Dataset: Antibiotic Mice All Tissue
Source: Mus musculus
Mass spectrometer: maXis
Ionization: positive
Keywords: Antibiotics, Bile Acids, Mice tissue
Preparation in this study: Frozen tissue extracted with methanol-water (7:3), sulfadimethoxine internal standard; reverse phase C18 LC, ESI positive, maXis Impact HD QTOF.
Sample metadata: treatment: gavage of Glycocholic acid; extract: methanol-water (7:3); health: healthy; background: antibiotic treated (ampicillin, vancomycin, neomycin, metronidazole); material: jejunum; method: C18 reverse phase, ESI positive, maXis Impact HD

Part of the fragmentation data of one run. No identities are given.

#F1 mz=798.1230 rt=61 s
622.023, 1477 | 621.973, 378 | 460.068, 372 | 419.099, 332 | 178.107, 605 | 177.101, 2937 | 175.090, 384 | 161.078, 1146 | 160.199, 332 | 160.076, 9999

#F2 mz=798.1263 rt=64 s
727.957, 524 | 623.025, 614 | 622.030, 930 | 269.135, 677 | 177.102, 1003 | 161.079, 3332 | 160.076, 9999

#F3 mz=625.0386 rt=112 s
623.033, 2932 | 622.028, 9999 | 558.019, 497 | 540.999, 302 | 540.002, 1577 | 477.991, 675 | 455.988, 420 | 393.971, 495

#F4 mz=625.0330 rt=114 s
623.032, 2868 | 622.030, 9999 | 558.021, 475 | 541.007, 339 | 540.005, 1360 | 477.988, 649 | 475.992, 370 | 413.979, 319 | 393.970, 381

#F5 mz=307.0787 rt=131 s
261.163, 350 | 230.049, 350 | 163.070, 350 | 158.029, 1241 | 156.089, 344 | 153.056, 651 | 153.036, 717 | 152.057, 7323 | 141.109, 452 | 137.059, 627 | 136.061, 9999 | 135.029, 2146 | 114.028, 398 | 97.028, 1368 | 69.032, 374

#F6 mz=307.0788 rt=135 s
185.046, 388 | 153.045, 794 | 152.055, 9589 | 146.026, 372 | 137.063, 1149 | 136.061, 9999 | 136.030, 435 | 135.031, 2871 | 130.029, 556 | 97.029, 643

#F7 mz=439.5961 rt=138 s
404.015, 589 | 381.200, 470 | 379.188, 494 | 348.070, 1424 | 306.060, 565 | 267.141, 533 | 208.075, 621 | 197.126, 732 | 165.051, 637 | 163.039, 525 | 137.061, 1998 | 136.061, 9999 | 113.049, 1035 | 112.050, 8090 | 101.076, 478 | 97.027, 3662 | 97.008, 462

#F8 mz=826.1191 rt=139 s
623.036, 1427 | 622.030, 9999 | 621.935, 339 | 205.098, 2282 | 189.074, 789 | 188.070, 5825

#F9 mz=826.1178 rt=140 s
623.036, 1284 | 622.029, 9999 | 205.097, 2229 | 189.073, 746 | 188.070, 5629

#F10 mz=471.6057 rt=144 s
462.045, 428 | 398.037, 309 | 349.068, 304 | 348.065, 1175 | 330.064, 388 | 327.201, 309 | 290.096, 323 | 269.129, 423 | 252.074, 458 | 250.090, 558 | 246.024, 348 | 239.046, 334 | 206.015, 323 | 187.147, 373 | 153.056, 577 | 153.033, 328 | 152.056, 5585 | 137.061, 727 | 136.062, 9999 | 110.066, 309

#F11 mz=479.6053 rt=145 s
462.102, 572 | 445.065, 336 | 444.094, 637 | 348.074, 1169 | 330.068, 442 | 329.947, 351 | 319.207, 301 | 248.077, 472 | 232.051, 306 | 203.060, 316 | 201.126, 381 | 177.003, 321 | 175.120, 321 | 153.058, 1289 | 152.057, 9999 | 152.015, 326 | 137.062, 356 | 136.061, 3161 | 132.106, 331 | 109.052, 336 | 97.028, 597 | 81.035, 487

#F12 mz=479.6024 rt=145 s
461.200, 415 | 350.204, 423 | 348.068, 1450 | 314.985, 503 | 313.052, 692 | 256.132, 452 | 250.095, 474 | 248.077, 510 | 232.071, 525 | 215.097, 496 | 201.119, 467 | 186.076, 481 | 175.070, 488 | 164.082, 597 | 157.052, 423 | 153.047, 474 | 152.055, 9999 | 136.060, 4606 | 136.039, 561 | 130.052, 503 | 113.022, 518 | 97.031, 860

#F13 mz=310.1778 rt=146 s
295.190, 482 | 295.161, 565 | 295.131, 548 | 290.183, 515 | 288.190, 581 | 261.142, 540 | 251.174, 565 | 213.122, 3239 | 200.160, 482 | 198.042, 573 | 197.124, 473 | 192.027, 598 | 173.059, 507 | 164.104, 473 | 138.065, 565 | 137.049, 1063 | 136.060, 9999 | 112.019, 839 | 84.045, 556

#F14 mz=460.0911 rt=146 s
444.095, 540 | 366.161, 364 | 348.071, 1808 | 293.106, 364 | 268.102, 634 | 232.077, 358 | 200.102, 603 | 195.006, 747 | 193.057, 383 | 175.115, 377 | 166.076, 464 | 161.091, 383 | 153.047, 427 | 152.054, 7114 | 137.067, 621 | 136.060, 9999 | 134.048, 377 | 112.049, 967 | 97.028, 1438

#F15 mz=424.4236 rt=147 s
408.143, 771 | 336.172, 749 | 330.055, 962 | 321.150, 665 | 302.169, 901 | 284.159, 1214 | 267.132, 993 | 244.129, 672 | 243.134, 1390 | 240.134, 1008 | 239.142, 810 | 222.127, 695 | 198.115, 962 | 159.112, 986 | 155.045, 665 | 153.054, 672 | 152.056, 4248 | 136.061, 9999 | 135.036, 1276 | 126.056, 718 | 112.050, 1192 | 97.031, 1008

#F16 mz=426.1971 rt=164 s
369.169, 699 | 338.075, 723 | 295.101, 869 | 269.162, 950 | 253.105, 886 | 250.099, 626 | 249.102, 1153 | 246.932, 763 | 236.065, 2120 | 225.094, 837 | 223.160, 820 | 207.087, 731 | 199.998, 609 | 199.076, 609 | 190.059, 682 | 178.141, 585 | 156.077, 2510 | 132.002, 626 | 131.002, 641 | 129.105, 804 | 112.038, 626 | 110.071, 9999

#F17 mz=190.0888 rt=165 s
146.059, 9999 | 128.051, 674 | 119.050, 577 | 118.067, 1362 | 118.042, 370 | 117.056, 2580 | 104.053, 460 | 91.052, 2846 | 89.036, 447

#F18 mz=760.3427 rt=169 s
760.343, 9999 | 751.833, 748 | 751.350, 606 | 686.809, 548 | 669.327, 702 | 607.289, 1488 | 568.273, 671 | 478.254, 2036 | 454.229, 4209 | 378.209, 583 | 377.202, 3213 | 327.176, 1476 | 326.172, 3066 | 298.172, 1146 | 250.114, 537 | 249.108, 4548 | 230.151, 1008 | 213.087, 2817 | 185.091, 2358 | 148.061, 1127 | 129.102, 1640 | 86.099, 1680

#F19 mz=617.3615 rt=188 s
617.364, 9999 | 555.374, 903 | 540.007, 1477 | 516.309, 776 | 498.308, 1130 | 470.313, 1086 | 417.240, 726 | 400.237, 959 | 399.235, 1351 | 371.247, 795 | 313.183, 1124 | 253.168, 3308 | 230.105, 1073 | 225.124, 2070 | 211.155, 795 | 201.119, 732 | 185.132, 726 | 185.098, 1023 | 155.077, 928 | 129.100, 1427 | 115.089, 1244 | 112.087, 953

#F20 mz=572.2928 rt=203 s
441.200, 1650 | 346.195, 560 | 326.166, 1260 | 326.141, 717 | 247.127, 1772 | 229.119, 1562 | 228.104, 1894 | 227.102, 9999 | 215.107, 898 | 212.095, 770 | 211.106, 653 | 201.124, 2472 | 200.110, 898 | 199.107, 8940 | 187.106, 1219 | 187.075, 641 | 173.094, 525 | 167.121, 723 | 158.044, 618 | 136.072, 565 | 130.073, 536 | 86.098, 531

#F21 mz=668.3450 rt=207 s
622.037, 812 | 486.226, 810 | 388.153, 919 | 387.149, 6215 | 357.178, 665 | 317.119, 1445 | 316.114, 9999 | 298.105, 990 | 288.119, 3037 | 286.103, 697 | 258.107, 1832 | 245.076, 3386 | 228.068, 950 | 227.064, 5219 | 217.079, 635 | 215.102, 964 | 189.086, 1255 | 187.070, 1496 | 171.112, 1374 | 159.077, 825 | 143.116, 1959 | 88.040, 659

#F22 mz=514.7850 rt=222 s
456.315, 787 | 387.150, 2773 | 344.238, 2243 | 343.230, 9252 | 314.166, 793 | 284.166, 774 | 284.121, 1051 | 272.122, 2295 | 246.184, 2082 | 244.124, 1644 | 229.149, 1205 | 227.160, 1412 | 227.111, 819 | 226.154, 9999 | 226.120, 1031 | 215.102, 6357 | 199.107, 870 | 187.108, 3127 | 173.058, 2173 | 169.095, 799 | 145.060, 1664 | 129.104, 2946

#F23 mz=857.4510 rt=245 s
857.450, 2834 | 715.389, 1131 | 697.357, 1634 | 614.303, 1590 | 584.264, 1731 | 531.307, 1793 | 528.290, 1837 | 527.277, 5024 | 510.247, 936 | 499.278, 1122 | 416.209, 901 | 415.220, 1060 | 414.198, 6274 | 414.154, 1175 | 358.186, 1280 | 357.179, 6782 | 329.178, 1299 | 244.090, 9999 | 216.093, 1219 | 213.120, 1228 | 129.103, 1078 | 120.081, 1007

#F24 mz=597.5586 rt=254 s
574.261, 875 | 572.280, 1059 | 560.260, 724 | 556.249, 1230 | 555.253, 3513 | 555.194, 629 | 554.250, 9999 | 331.155, 806 | 281.115, 663 | 277.113, 561 | 250.127, 1011 | 249.123, 1059 | 229.120, 882 | 226.152, 1025 | 226.120, 759 | 222.129, 1059 | 221.128, 5229 | 173.130, 561 | 159.094, 635 | 129.104, 889 | 120.080, 2009 | 115.083, 854

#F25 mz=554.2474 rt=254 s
554.249, 9999 | 539.265, 694 | 538.233, 648 | 537.250, 1970 | 536.231, 6240 | 520.274, 629 | 518.213, 1388 | 502.268, 919 | 500.202, 975 | 485.191, 619 | 447.175, 694 | 370.215, 751 | 325.240, 600 | 298.163, 648 | 281.205, 657 | 227.111, 722 | 200.117, 826 | 187.110, 619 | 173.136, 610 | 168.124, 751 | 129.109, 760 | 126.023, 694

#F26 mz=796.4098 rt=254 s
756.369, 406 | 540.282, 829 | 539.278, 1499 | 538.281, 5395 | 533.335, 372 | 521.261, 503 | 516.292, 1224 | 499.289, 818 | 498.285, 1024 | 482.285, 1378 | 481.281, 2739 | 480.282, 9999 | 464.270, 1310 | 463.271, 1047 | 462.269, 2065 | 356.270, 406 | 355.273, 435 | 337.247, 566 | 309.113, 360 | 222.115, 395 | 161.134, 400 | 126.020, 1047

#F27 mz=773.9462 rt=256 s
516.300, 912 | 499.291, 695 | 498.287, 2387 | 482.279, 764 | 481.281, 2866 | 480.278, 9999 | 463.268, 547 | 462.267, 2176 | 126.021, 471

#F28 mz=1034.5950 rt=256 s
1032.594, 513 | 1031.590, 753 | 516.299, 757 | 499.290, 715 | 498.288, 2455 | 482.280, 923 | 481.280, 3203 | 480.277, 9999 | 463.269, 568 | 462.266, 1857

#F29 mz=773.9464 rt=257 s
516.301, 584 | 499.290, 790 | 498.287, 2553 | 482.279, 830 | 481.280, 3054 | 480.277, 9999 | 463.271, 650 | 462.267, 2253 | 126.022, 480

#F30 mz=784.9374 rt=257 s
540.283, 390 | 539.284, 2320 | 538.282, 6513 | 534.328, 411 | 533.343, 353 | 533.316, 415 | 520.269, 722 | 518.302, 320 | 517.302, 411 | 516.302, 809 | 500.296, 359 | 499.292, 923 | 498.291, 2732 | 482.284, 689 | 481.284, 2546 | 480.280, 9999 | 463.270, 679 | 462.268, 1866 | 355.271, 303 | 126.021, 390

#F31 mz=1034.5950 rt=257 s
1032.595, 555 | 1031.591, 824 | 516.297, 759 | 499.292, 805 | 498.288, 2793 | 482.278, 1061 | 481.280, 3469 | 480.277, 9999 | 463.271, 635 | 462.266, 2059 | 126.021, 307

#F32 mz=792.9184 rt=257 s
555.251, 351 | 554.246, 370 | 541.266, 302 | 539.279, 1463 | 538.281, 3552 | 516.299, 855 | 499.285, 355 | 498.287, 1284 | 482.331, 314 | 482.268, 948 | 481.279, 2693 | 480.277, 9999 | 463.264, 631 | 462.268, 3574 | 462.184, 373 | 355.263, 384 | 337.253, 534 | 126.021, 545

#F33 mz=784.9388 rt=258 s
540.285, 629 | 539.286, 2512 | 538.282, 6650 | 533.327, 489 | 520.265, 418 | 516.301, 1367 | 500.283, 428 | 499.294, 763 | 498.287, 2785 | 483.277, 339 | 482.276, 1174 | 481.281, 3227 | 480.276, 9999 | 464.272, 328 | 463.272, 797 | 462.266, 2956 | 355.264, 320 | 337.252, 361 | 126.023, 621

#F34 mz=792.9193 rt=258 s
540.278, 585 | 539.286, 1339 | 538.275, 3967 | 533.299, 390 | 516.297, 1086 | 500.296, 538 | 499.290, 1224 | 498.291, 2236 | 482.271, 1323 | 481.280, 4399 | 480.277, 9999 | 480.168, 395 | 463.262, 643 | 462.264, 3186 | 450.270, 501 | 384.172, 406 | 337.251, 733 | 300.130, 395 | 229.117, 511 | 201.117, 443 | 163.154, 390 | 126.020, 1334

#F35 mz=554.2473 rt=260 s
554.245, 9999 | 538.241, 620 | 537.244, 1290 | 536.241, 4318 | 520.270, 759 | 519.230, 1421 | 518.242, 2654 | 505.234, 579 | 501.230, 881 | 500.237, 1339 | 255.181, 694 | 226.153, 939 | 218.011, 604 | 201.118, 825 | 200.137, 914 | 199.110, 645 | 177.100, 710 | 172.109, 694 | 168.090, 604 | 148.004, 2342 | 131.115, 588 | 129.104, 849

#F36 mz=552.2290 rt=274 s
538.286, 1208 | 537.235, 1562 | 536.236, 9999 | 536.144, 1229 | 518.231, 2396 | 465.235, 1333 | 448.243, 1479 | 340.114, 1291 | 337.245, 1271 | 324.141, 1583 | 281.230, 1333 | 255.164, 1229 | 240.134, 1438 | 211.123, 1208 | 199.123, 1291 | 197.137, 1562 | 186.142, 1500 | 178.139, 1625 | 163.980, 2063 | 148.002, 5126 | 129.109, 1438 | 112.048, 1417

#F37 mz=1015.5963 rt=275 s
1015.591, 308 | 518.300, 480 | 517.302, 1395 | 516.300, 3391 | 500.302, 555 | 499.292, 2074 | 498.287, 5624 | 482.280, 831 | 481.281, 1958 | 480.278, 6493 | 464.280, 953 | 463.270, 2993 | 462.267, 9999 | 338.253, 358 | 337.249, 873

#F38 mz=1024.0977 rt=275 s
1018.629, 698 | 1017.613, 1883 | 1016.596, 2517 | 1015.601, 4021 | 533.322, 633 | 519.309, 713 | 518.303, 982 | 517.304, 3608 | 516.300, 9999 | 500.288, 2196 | 499.285, 2276 | 499.232, 691 | 498.290, 8725 | 498.239, 618 | 482.283, 691 | 481.279, 1643 | 480.279, 5463 | 480.232, 1047 | 463.264, 2029 | 462.264, 6254 | 337.254, 821 | 319.235, 793

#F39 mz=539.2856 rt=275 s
539.279, 336 | 536.235, 419 | 521.282, 387 | 520.280, 778 | 504.259, 359 | 503.266, 741 | 502.254, 1691 | 486.251, 566 | 485.253, 1079 | 484.249, 2978 | 463.266, 334 | 462.269, 472 | 415.276, 368 | 414.277, 699 | 413.271, 2140 | 395.257, 1739 | 377.244, 893 | 359.234, 465 | 337.252, 826 | 150.002, 423 | 148.004, 9999 | 126.026, 681

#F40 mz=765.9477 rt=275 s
518.272, 372 | 517.300, 1562 | 516.294, 4755 | 501.298, 401 | 500.280, 937 | 499.284, 2470 | 498.288, 9999 | 482.290, 857 | 482.196, 372 | 481.281, 2910 | 480.276, 7861 | 466.291, 351 | 465.284, 616 | 464.269, 1305 | 463.269, 4021 | 462.269, 9774 | 368.187, 321 | 338.254, 321 | 337.251, 1288 | 319.243, 452

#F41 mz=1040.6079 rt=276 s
1038.603, 555 | 1036.610, 937 | 1034.598, 1180 | 1033.602, 3112 | 1032.607, 4633 | 1031.591, 9999 | 1031.490, 810 | 540.265, 549 | 539.273, 1578 | 538.282, 2695 | 534.327, 833 | 533.325, 4047 | 518.299, 873 | 517.305, 2239 | 516.301, 7543 | 500.295, 572 | 499.298, 1220 | 498.289, 5849 | 480.273, 4174 | 463.277, 1451 | 462.265, 2754 | 204.088, 584

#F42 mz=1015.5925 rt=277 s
924.216, 507 | 540.281, 676 | 538.272, 683 | 517.303, 697 | 516.295, 3217 | 500.283, 613 | 499.294, 1493 | 498.285, 5161 | 498.228, 500 | 482.271, 479 | 481.285, 1345 | 480.279, 6865 | 465.272, 521 | 464.271, 894 | 463.277, 1971 | 463.166, 514 | 462.265, 9999 | 462.216, 676 | 352.180, 507 | 338.259, 500 | 337.263, 493 | 319.236, 788

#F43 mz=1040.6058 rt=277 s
1038.596, 858 | 1034.622, 876 | 1033.601, 2110 | 1032.598, 6513 | 1031.596, 9999 | 1013.664, 701 | 539.285, 727 | 538.275, 2075 | 534.334, 1445 | 533.331, 3117 | 522.351, 648 | 519.311, 1016 | 518.297, 762 | 517.292, 1874 | 516.302, 4946 | 516.226, 893 | 500.294, 1016 | 499.286, 2793 | 498.285, 3781 | 480.267, 1637 | 462.269, 2854 | 143.083, 543

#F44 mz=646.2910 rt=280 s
644.003, 482 | 572.251, 482 | 556.231, 950 | 555.243, 2641 | 555.203, 535 | 554.245, 9999 | 554.193, 1137 | 462.264, 442 | 459.703, 421 | 345.080, 428 | 229.127, 575 | 226.152, 1492 | 214.165, 442 | 213.081, 502 | 211.143, 702 | 198.110, 515 | 179.124, 408 | 143.116, 461 | 136.078, 529 | 129.100, 635 | 120.080, 863 | 115.056, 515

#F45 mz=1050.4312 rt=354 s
955.468, 2181 | 808.405, 2866 | 746.344, 1625 | 745.849, 2489 | 709.334, 4045 | 581.277, 3259 | 571.263, 2832 | 473.159, 1831 | 471.224, 1669 | 470.225, 7348 | 450.241, 2883 | 358.147, 1822 | 357.143, 9999 | 343.164, 1805 | 320.201, 2780 | 319.199, 8871 | 246.108, 2412 | 244.092, 5258 | 229.081, 2712 | 218.144, 1659 | 120.079, 1797 | 102.057, 2044

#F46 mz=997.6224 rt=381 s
522.347, 437 | 521.343, 3027 | 520.340, 9999 | 185.076, 347 | 184.073, 5620

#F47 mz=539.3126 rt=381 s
503.195, 380 | 502.331, 416 | 484.253, 873 | 483.247, 9999 | 359.257, 1143 | 338.274, 879 | 337.274, 5053 | 240.099, 944 | 184.074, 3327 | 146.982, 9853 | 104.108, 1152 | 86.096, 315

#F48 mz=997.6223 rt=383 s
550.279, 355 | 548.268, 416 | 524.284, 2004 | 521.344, 2729 | 520.339, 9999 | 520.265, 908 | 503.305, 477 | 502.289, 1821 | 500.276, 1096 | 494.337, 614 | 484.273, 375 | 478.298, 1106 | 463.237, 406 | 460.283, 568 | 385.274, 406 | 361.272, 1045 | 337.275, 700 | 279.167, 396 | 267.104, 396 | 244.082, 396 | 185.077, 538 | 184.073, 9491

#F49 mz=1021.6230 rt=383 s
568.337, 366 | 548.268, 683 | 546.342, 350 | 545.344, 1213 | 544.337, 5078 | 542.323, 495 | 526.308, 869 | 525.276, 316 | 524.274, 1313 | 522.354, 420 | 521.341, 2062 | 520.336, 6899 | 502.288, 806 | 500.269, 368 | 494.320, 506 | 478.298, 359 | 361.277, 331 | 185.074, 754 | 184.071, 9999 | 104.104, 370

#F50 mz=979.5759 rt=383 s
504.295, 413 | 503.294, 2722 | 502.291, 9999 | 500.277, 561 | 486.287, 378 | 485.287, 568 | 484.280, 1471 | 482.319, 338 | 480.291, 360 | 479.296, 1820 | 478.294, 8520 | 478.220, 302 | 461.288, 525 | 460.281, 1830 | 417.246, 463 | 362.278, 1020 | 361.272, 3132 | 338.275, 764 | 337.272, 2215 | 216.065, 431 | 198.053, 312

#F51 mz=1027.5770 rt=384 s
631.234, 469 | 549.274, 649 | 548.297, 494 | 528.297, 568 | 527.296, 3044 | 526.292, 9999 | 525.285, 1532 | 524.278, 4670 | 520.313, 624 | 508.275, 550 | 503.296, 2661 | 502.290, 5678 | 484.273, 1149 | 481.235, 766 | 386.273, 649 | 385.273, 2099 | 362.286, 840 | 361.270, 1463 | 278.122, 519 | 259.086, 649 | 216.062, 778 | 184.076, 1494

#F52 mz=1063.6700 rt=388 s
1063.670, 5317 | 1061.655, 407 | 647.438, 326 | 546.346, 475 | 545.341, 2783 | 544.339, 8861 | 543.325, 478 | 542.321, 1566 | 522.345, 481 | 521.342, 2593 | 520.340, 9999 | 184.073, 869 | 104.107, 1109

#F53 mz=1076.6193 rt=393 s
579.266, 388 | 570.350, 323 | 566.314, 1049 | 545.335, 335 | 542.318, 1066 | 522.338, 514 | 521.348, 2629 | 520.340, 9999 | 520.278, 547 | 520.159, 441 | 519.325, 955 | 518.321, 4450 | 503.316, 449 | 496.337, 674 | 459.260, 763 | 339.284, 372 | 337.254, 372 | 184.076, 837 | 119.089, 327 | 104.109, 1086

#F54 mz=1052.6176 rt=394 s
518.317, 404 | 498.347, 533 | 497.343, 2181 | 496.338, 9999 | 454.296, 651 | 185.072, 405 | 184.072, 8412

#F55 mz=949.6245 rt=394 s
498.349, 373 | 497.343, 2479 | 496.339, 8861 | 185.075, 507 | 184.073, 9999

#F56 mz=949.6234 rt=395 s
498.343, 538 | 498.256, 331 | 497.341, 2428 | 496.338, 9306 | 185.077, 605 | 184.073, 9999

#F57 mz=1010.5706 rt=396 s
570.356, 477 | 553.270, 483 | 520.330, 471 | 519.320, 437 | 518.329, 2231 | 505.312, 892 | 504.305, 1295 | 497.346, 942 | 496.334, 2340 | 487.278, 414 | 476.276, 545 | 456.297, 557 | 455.290, 2868 | 454.290, 9999 | 454.211, 488 | 437.284, 1067 | 436.278, 2362 | 363.282, 920 | 314.279, 937 | 313.270, 3974 | 215.106, 443 | 184.074, 971

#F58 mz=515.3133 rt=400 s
515.310, 307 | 478.327, 790 | 460.250, 527 | 459.246, 9999 | 313.271, 833 | 146.981, 573 | 104.107, 5639 | 86.097, 313

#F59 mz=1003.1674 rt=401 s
993.687, 743 | 992.681, 2732 | 991.669, 6259 | 991.573, 345 | 519.316, 1114 | 518.316, 3623 | 498.348, 902 | 497.342, 3867 | 496.339, 9999 | 478.341, 354 | 104.106, 688

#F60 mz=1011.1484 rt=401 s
520.331, 792 | 519.322, 1955 | 518.325, 9999 | 497.345, 424 | 496.345, 1448 | 104.108, 1775

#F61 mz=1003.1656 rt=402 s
993.670, 339 | 992.681, 1012 | 991.669, 2829 | 523.360, 419 | 522.355, 756 | 520.335, 793 | 519.323, 1210 | 518.321, 2922 | 498.354, 504 | 497.344, 3130 | 497.276, 422 | 496.339, 9999 | 496.237, 354 | 481.320, 384 | 480.302, 1009 | 104.107, 1018

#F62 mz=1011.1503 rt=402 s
520.328, 643 | 519.324, 2234 | 518.323, 9999 | 498.334, 309 | 497.339, 1463 | 496.342, 3632 | 104.106, 1594

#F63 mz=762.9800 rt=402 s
519.311, 1340 | 518.317, 7768 | 497.336, 850 | 496.337, 1861 | 478.330, 583 | 459.256, 1278 | 184.072, 2729 | 105.103, 360 | 104.106, 9999
